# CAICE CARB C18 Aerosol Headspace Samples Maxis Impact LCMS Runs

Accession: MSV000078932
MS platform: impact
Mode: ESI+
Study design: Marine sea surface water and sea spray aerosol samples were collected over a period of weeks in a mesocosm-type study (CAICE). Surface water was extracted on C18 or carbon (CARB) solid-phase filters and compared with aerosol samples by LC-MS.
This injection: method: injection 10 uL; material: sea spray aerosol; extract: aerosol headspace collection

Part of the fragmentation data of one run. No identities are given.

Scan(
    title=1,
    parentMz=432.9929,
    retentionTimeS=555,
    mz=[104.9923, 105.9966, 128.9522, 144.9783, 176.2237, 184.8908, 186.9971, 187.1343, 188.0013, 188.9997, 189.9605, 205.0406, 215.0929, 223.0989, 237.1335, 266.8970, 268.9974, 270.9626, 333.2463, 430.2447, 430.3107, 431.2930],
    RelativeIntensity=[100, 11, 7, 8, 6, 26, 86, 7, 7, 20, 7, 9, 8, 9, 7, 7, 17, 7, 7, 7, 7, 13]
)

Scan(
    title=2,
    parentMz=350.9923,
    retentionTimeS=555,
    mz=[51.9645, 68.9923, 104.9895, 106.0007, 109.1045, 129.9840, 142.9348, 144.9400, 184.8911, 184.9777, 185.8896, 186.8869, 186.9964, 187.9996, 189.9632, 206.1640, 207.8721, 209.8811, 224.8905, 254.9698, 266.8863, 268.9933],
    RelativeIntensity=[6, 5, 100, 5, 4, 6, 6, 3, 33, 5, 7, 4, 77, 6, 4, 4, 6, 4, 6, 5, 3, 13]
)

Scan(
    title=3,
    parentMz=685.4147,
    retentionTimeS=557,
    mz=[104.9876, 164.9223, 187.0035, 190.9677, 207.8722, 211.9981, 228.9917, 266.9007, 268.9947, 293.9890, 304.9628, 334.9765, 357.1503, 371.1583, 417.9960, 439.1474, 443.2108, 460.7927, 486.8353, 551.3342, 603.4298, 682.6414],
    RelativeIntensity=[21, 25, 25, 21, 21, 27, 25, 21, 36, 21, 22, 22, 25, 49, 32, 31, 100, 23, 21, 22, 25, 25]
)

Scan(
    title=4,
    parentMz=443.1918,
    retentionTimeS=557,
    mz=[104.9931, 107.0207, 123.9965, 139.9113, 142.9395, 186.9956, 187.0174, 187.9977, 228.1048, 242.8697, 277.1743, 283.0188, 285.0833, 339.2520, 343.2634, 353.0551, 353.6832, 359.9411, 363.2535, 412.1822, 441.2599, 441.3074],
    RelativeIntensity=[33, 27, 32, 30, 70, 35, 30, 27, 33, 30, 34, 35, 30, 34, 27, 27, 43, 43, 100, 29, 43, 28]
)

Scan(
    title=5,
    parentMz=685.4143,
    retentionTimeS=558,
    mz=[128.9578, 166.0862, 186.9956, 228.9916, 266.9057, 270.0010, 329.8691, 332.9994, 355.2855, 371.1640, 384.1523, 409.0752, 411.9681, 440.2051, 443.2040, 444.1985, 485.7300, 552.3477, 564.9014, 568.9686, 663.3733, 683.4429],
    RelativeIntensity=[39, 43, 68, 41, 40, 37, 38, 39, 40, 39, 44, 51, 40, 42, 100, 39, 49, 43, 37, 40, 39, 41]
)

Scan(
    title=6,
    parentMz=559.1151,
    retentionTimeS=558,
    mz=[71.9691, 146.9821, 151.0408, 159.0506, 169.1965, 210.0337, 217.7551, 223.0707, 228.9854, 282.0594, 287.0121, 289.0116, 295.8398, 313.2379, 326.7475, 359.0320, 371.1562, 442.3146, 460.1140, 471.2799, 530.0325, 557.4390],
    RelativeIntensity=[23, 19, 20, 24, 19, 22, 19, 23, 100, 21, 45, 19, 19, 20, 21, 22, 20, 22, 21, 19, 23, 24]
)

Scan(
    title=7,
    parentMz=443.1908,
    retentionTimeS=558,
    mz=[107.0042, 142.1168, 142.9397, 158.8926, 175.0429, 204.9892, 226.1717, 237.1151, 251.9779, 263.8994, 280.9520, 282.2765, 282.3466, 307.0220, 337.1710, 363.2531, 364.2016, 366.2310, 377.3271, 395.1469, 399.2726, 441.3154],
    RelativeIntensity=[38, 39, 100, 33, 46, 38, 32, 38, 51, 40, 42, 32, 33, 33, 37, 32, 32, 35, 35, 34, 45, 40]
)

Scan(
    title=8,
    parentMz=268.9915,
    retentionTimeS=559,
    mz=[104.9904, 106.0129, 106.0579, 107.0535, 111.9708, 145.0812, 168.9223, 176.9608, 185.8903, 186.9963, 187.1233, 189.9685, 225.0514, 225.1439, 231.8410, 237.1547, 241.8417, 267.1720],
    RelativeIntensity=[100, 11, 5, 9, 6, 8, 5, 6, 7, 31, 5, 6, 7, 7, 6, 6, 6, 6]
)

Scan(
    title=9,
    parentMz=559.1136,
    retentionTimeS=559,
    mz=[156.9757, 173.0751, 184.8831, 223.1046, 226.0567, 227.2015, 228.0314, 228.9854, 233.1023, 267.2208, 268.9928, 281.0581, 288.0049, 301.2139, 315.2329, 331.1981, 339.0319, 355.0529, 359.0412, 412.2262, 507.9082, 518.8524],
    RelativeIntensity=[98, 66, 72, 66, 95, 87, 66, 93, 76, 81, 70, 64, 81, 100, 70, 95, 66, 97, 69, 72, 72, 95]
)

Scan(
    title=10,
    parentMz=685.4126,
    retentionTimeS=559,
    mz=[104.9943, 166.8713, 172.9810, 187.0036, 214.9761, 256.9867, 283.1222, 334.0015, 348.8972, 357.1393, 367.9601, 379.2142, 442.1429, 443.2079, 453.1765, 459.3676, 496.2564, 548.9316, 585.5564, 604.4345, 605.4287, 607.9744],
    RelativeIntensity=[77, 54, 59, 82, 55, 56, 48, 48, 53, 51, 48, 48, 48, 51, 71, 57, 57, 53, 53, 51, 100, 49]
)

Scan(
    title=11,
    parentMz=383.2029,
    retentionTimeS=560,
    mz=[104.9923, 105.9945, 126.0197, 149.1329, 165.0984, 177.1249, 184.8804, 186.9928, 268.0960, 273.1732, 301.2119, 302.2172, 303.2114, 303.7449, 304.2545, 306.9591, 306.9835, 322.2339],
    RelativeIntensity=[14, 5, 8, 7, 4, 6, 4, 6, 6, 4, 100, 31, 7, 5, 3, 7, 3, 5]
)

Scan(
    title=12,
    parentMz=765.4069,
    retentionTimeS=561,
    mz=[136.0152, 237.0919, 294.0092, 347.0351, 357.1356, 370.2261, 397.1613, 442.2486, 457.2331, 458.2285, 459.2233, 514.2618, 515.2700, 685.4348, 686.4361, 687.4266, 718.4203, 719.4207, 736.3951, 761.4934, 762.4979, 763.4756],
    RelativeIntensity=[15, 16, 14, 17, 15, 14, 16, 14, 62, 15, 16, 48, 27, 100, 65, 15, 38, 23, 19, 16, 15, 15]
)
